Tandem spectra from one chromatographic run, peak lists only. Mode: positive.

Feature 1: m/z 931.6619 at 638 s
- 99.082:1
- 117.092:1
- 186.129:1
- 226.957:1
- 265.968:1
- 389.262:1
- 447.301:1
- 505.349:1
- 621.425:1
- 679.475:1
- 795.548:1
- 853.603:1
- 902.642:9
- 903.145:7
- 903.647:2
- 904.156:1
- 929.690:1
- 931.661:100

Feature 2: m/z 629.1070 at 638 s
- 226.956:1
- 389.260:1
- 447.301:1
- 609.425:2
- 609.762:1
- 610.093:1
- 621.431:1
- 627.431:1
- 629.107:100

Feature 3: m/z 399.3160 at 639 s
- 90.978:4
- 129.990:15
- 337.117:4
- 397.305:4
- 397.337:4
- 399.315:100

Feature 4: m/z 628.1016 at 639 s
- 90.977:2
- 117.093:2
- 158.968:4
- 216.927:5
- 218.923:3
- 226.956:10
- 313.203:2
- 380.254:2
- 389.257:3
- 409.276:2
- 438.298:2
- 447.302:5
- 467.320:2
- 496.352:2
- 505.345:4
- 525.361:2
- 563.380:2
- 609.422:5
- 609.757:4
- 610.092:3
- 621.431:3
- 628.100:100

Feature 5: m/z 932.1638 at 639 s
- 226.957:1
- 505.344:1
- 621.429:1
- 679.467:1
- 737.519:1
- 795.548:1
- 902.640:3
- 903.145:2
- 930.513:1
- 930.655:12
- 932.164:100

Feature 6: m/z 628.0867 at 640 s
- 117.091:2
- 158.963:3
- 186.124:2
- 216.921:3
- 218.917:2
- 226.951:8
- 380.245:3
- 389.249:3
- 409.269:3
- 438.287:3
- 447.291:4
- 496.330:2
- 505.329:3
- 525.349:2
- 563.377:3
- 609.412:2
- 621.415:4
- 623.877:2
- 628.086:100

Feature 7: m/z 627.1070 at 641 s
- 90.977:20
- 117.091:24
- 158.965:33
- 175.132:20
- 186.124:21
- 216.922:51
- 226.951:100
- 331.207:25
- 380.245:23
- 389.246:40
- 409.268:30
- 438.282:28
- 447.291:50
- 467.305:37
- 505.331:40
- 563.369:47
- 621.417:36

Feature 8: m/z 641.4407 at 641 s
- 115.075:12
- 117.090:10
- 158.964:6
- 175.031:6
- 216.923:8
- 226.950:14
- 233.174:7
- 243.942:6
- 283.263:100
- 284.265:23
- 311.294:89
- 312.296:22
- 313.203:7
- 325.193:6
- 331.207:7
- 337.101:9
- 371.236:6
- 380.240:7
- 389.251:22
- 408.755:6
- 409.268:8
- 429.286:8
- 438.286:6
- 447.290:21
- 448.291:6
- 467.310:8
- 496.831:6
- 503.316:8
- 505.331:20
- 563.373:23
- 621.413:26
- 638.414:7
- 638.604:47
- 638.906:6
- 639.386:16
- 639.604:26

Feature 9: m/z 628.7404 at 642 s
- 628.068:5
- 628.403:5
- 628.573:1
- 628.740:86
- 629.075:100

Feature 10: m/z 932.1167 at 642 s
- 447.277:1
- 505.318:1
- 621.397:1
- 679.436:1
- 737.480:1
- 930.606:6
- 932.116:100

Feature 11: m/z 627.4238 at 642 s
- 158.959:50
- 216.917:59
- 226.945:100
- 233.169:38
- 371.229:36
- 380.231:44
- 389.240:84
- 409.256:53
- 409.757:34
- 438.276:77
- 447.280:89
- 467.296:65
- 505.316:72
- 563.359:64
- 621.399:87

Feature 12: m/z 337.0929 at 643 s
- 132.984:3
- 335.172:13
- 337.092:100

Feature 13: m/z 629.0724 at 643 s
- 447.275:1
- 629.072:100

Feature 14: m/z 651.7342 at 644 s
- 337.093:66
- 338.096:15
- 628.403:4
- 628.738:88
- 629.073:100
- 629.408:65
- 629.741:29
- 630.075:10

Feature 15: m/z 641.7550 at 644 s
- 115.070:9
- 117.087:21
- 158.958:8
- 175.127:13
- 226.945:15
- 233.164:7
- 283.254:96
- 284.258:32
- 311.283:100
- 312.289:26
- 313.186:13
- 331.196:11
- 380.230:9
- 389.238:23
- 409.252:15
- 429.272:8
- 438.277:11
- 447.275:45
- 448.276:12
- 467.296:15
- 467.787:7
- 505.316:35
- 506.318:7
- 525.329:7
- 561.338:7
- 563.356:27
- 564.349:13
- 619.399:8
- 621.396:45
- 622.393:15
- 638.412:7
- 638.585:39
- 639.356:10
- 639.588:33
- 639.866:12

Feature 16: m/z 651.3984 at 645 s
- 337.092:63
- 338.094:14
- 628.737:85
- 629.071:100
- 629.404:66
- 629.739:30
- 630.073:9
- 648.085:5
- 648.413:5

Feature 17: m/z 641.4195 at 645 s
- 115.071:6
- 117.086:17
- 158.957:7
- 175.124:11
- 226.942:8
- 233.166:11
- 243.935:6
- 283.251:100
- 284.254:23
- 311.282:84
- 312.285:23
- 313.190:9
- 325.188:6
- 331.195:11
- 371.222:14
- 380.231:12
- 389.236:32
- 409.254:11
- 438.270:8
- 438.776:6
- 447.271:34
- 448.277:8
- 467.292:7
- 467.789:8
- 496.313:7
- 503.296:6
- 505.315:36
- 506.318:9
- 563.353:33
- 564.362:9
- 621.388:29
- 622.394:13
- 638.394:7
- 638.583:48
- 639.360:11
- 639.588:22

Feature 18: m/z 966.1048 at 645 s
- 226.941:5
- 931.606:100
- 932.109:95
- 932.611:58
- 933.114:21
- 933.612:10

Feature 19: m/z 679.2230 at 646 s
- 226.942:4
- 337.092:42
- 338.096:12
- 365.121:100
- 366.125:20
- 677.435:20

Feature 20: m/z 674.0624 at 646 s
- 90.973:10
- 129.982:13
- 158.958:15
- 197.967:4
- 216.916:7
- 226.943:22
- 265.952:19
- 337.093:27
- 365.122:65
- 628.666:5
- 628.737:96
- 628.992:7
- 629.071:100
- 629.405:66
- 629.741:38
- 630.076:9
- 648.072:5
- 648.410:13
- 648.747:4
- 671.428:10
- 671.747:17
- 672.091:70
- 672.424:97

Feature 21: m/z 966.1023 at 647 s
- 226.942:4
- 931.609:100
- 932.110:100
- 932.611:52
- 933.112:23
- 933.618:8

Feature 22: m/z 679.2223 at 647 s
- 226.941:6
- 337.091:43
- 338.095:12
- 365.122:100
- 366.123:22
- 367.128:5
- 677.433:18

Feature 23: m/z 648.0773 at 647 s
- 337.092:58
- 338.096:9
- 628.737:100
- 629.071:94
- 629.405:47
- 629.740:19
- 630.078:5
- 648.082:26

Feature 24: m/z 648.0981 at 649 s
- 337.101:68
- 338.104:11
- 628.755:100
- 629.090:91
- 629.423:51
- 629.756:17
- 630.093:5
- 648.101:66

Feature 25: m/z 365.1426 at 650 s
- 90.979:48
- 105.035:4
- 158.967:24
- 226.955:14
- 243.105:3
- 365.143:100

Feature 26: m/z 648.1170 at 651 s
- 226.956:1
- 337.111:31
- 338.113:5
- 447.297:1
- 628.773:29
- 629.108:25
- 629.440:10
- 629.776:4
- 630.115:1
- 648.119:100

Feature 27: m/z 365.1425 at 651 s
- 90.978:47
- 105.036:4
- 158.968:34
- 226.957:14
- 243.104:8
- 363.221:2
- 365.143:100

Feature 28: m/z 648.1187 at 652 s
- 226.954:1
- 337.111:20
- 338.114:3
- 628.770:13
- 629.105:12
- 629.440:7
- 629.777:3
- 648.119:100

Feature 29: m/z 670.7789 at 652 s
- 158.968:8
- 226.956:9
- 265.969:7
- 283.269:4
- 628.767:10
- 629.105:6
- 629.442:8
- 647.446:21
- 647.782:18
- 648.118:87
- 648.454:100
- 648.789:59
- 649.120:31
- 649.457:8

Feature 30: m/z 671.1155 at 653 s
- 129.989:4
- 158.967:6
- 226.956:11
- 265.967:9
- 628.771:6
- 629.107:6
- 647.447:19
- 647.784:20
- 648.119:100
- 648.453:96
- 648.788:67
- 649.124:29
- 649.459:9

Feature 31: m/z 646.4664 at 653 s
- 90.979:6
- 158.969:9
- 226.957:9
- 337.110:100
- 371.244:6
- 380.252:5
- 389.256:7
- 409.275:6
- 438.295:10
- 447.302:10
- 467.308:5
- 505.343:13
- 525.356:7
- 563.394:8
- 621.429:8
- 628.768:44
- 629.104:30
- 629.421:7
- 643.500:6

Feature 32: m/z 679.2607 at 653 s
- 158.968:4
- 226.955:10
- 337.110:47
- 338.112:10
- 365.142:100
- 366.145:22
- 677.464:15

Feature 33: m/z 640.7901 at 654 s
- 117.093:7
- 129.988:5
- 158.965:6
- 175.137:6
- 186.128:7
- 215.149:5
- 226.954:10
- 233.180:8
- 265.965:5
- 283.267:75
- 284.270:28
- 311.300:88
- 312.306:23
- 313.209:5
- 337.113:5
- 371.249:5
- 380.249:11
- 389.258:14
- 409.273:8
- 409.774:6
- 438.297:20
- 438.799:9
- 447.293:12
- 448.307:6
- 467.320:15
- 496.337:8
- 505.344:10
- 525.363:6
- 563.384:5
- 621.432:7
- 638.102:70
- 638.436:100
- 638.561:5
- 638.616:45
- 638.771:57
- 639.102:26

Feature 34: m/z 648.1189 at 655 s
- 337.112:5
- 338.115:1
- 628.770:1
- 629.110:1
- 648.119:100

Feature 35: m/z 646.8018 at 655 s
- 226.959:6
- 337.111:100
- 338.110:7
- 371.244:6
- 380.254:10
- 389.260:14
- 409.281:10
- 438.296:11
- 447.300:19
- 467.318:14
- 496.339:9
- 505.344:9
- 554.885:6
- 563.383:8
- 621.428:9
- 628.770:17
- 629.104:12

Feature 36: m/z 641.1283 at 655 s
- 117.091:6
- 129.990:6
- 158.966:6
- 216.927:7
- 226.957:13
- 283.269:84
- 284.271:23
- 311.301:87
- 312.306:20
- 313.205:8
- 331.218:6
- 337.113:8
- 351.231:12
- 380.254:17
- 389.259:22
- 409.271:18
- 409.776:7
- 429.286:5
- 438.299:15
- 438.800:12
- 447.302:17
- 466.315:6
- 467.318:18
- 496.341:12
- 496.839:10
- 505.342:15
- 525.363:8
- 525.860:7
- 621.432:7
- 638.105:100
- 638.439:86
- 638.620:46
- 638.771:50
- 639.105:27
- 639.405:15
- 639.623:22

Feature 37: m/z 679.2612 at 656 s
- 158.968:4
- 226.956:6
- 337.112:46
- 338.113:9
- 365.143:100
- 366.147:18
- 367.149:4
- 648.121:5
- 648.452:6
- 648.791:4
- 677.475:9

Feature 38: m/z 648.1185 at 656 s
- 337.110:4
- 338.114:1
- 648.118:100

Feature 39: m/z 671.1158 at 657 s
- 647.444:7
- 647.779:6
- 648.118:87
- 648.453:100
- 648.788:66
- 649.121:27
- 649.458:11

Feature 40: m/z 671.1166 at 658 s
- 647.445:5
- 648.119:89
- 648.453:100
- 648.787:67
- 649.122:33
- 649.455:11

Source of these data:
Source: Homo sapiens
MS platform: impact
Extract: methanol-water (1:1)
Clinical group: healthy
Method: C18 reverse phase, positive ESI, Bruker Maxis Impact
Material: feces
Study: SEED Grants - - Fecal
Keywords: GNPS, SEED Grants, Metabolomics, Fecal
Repository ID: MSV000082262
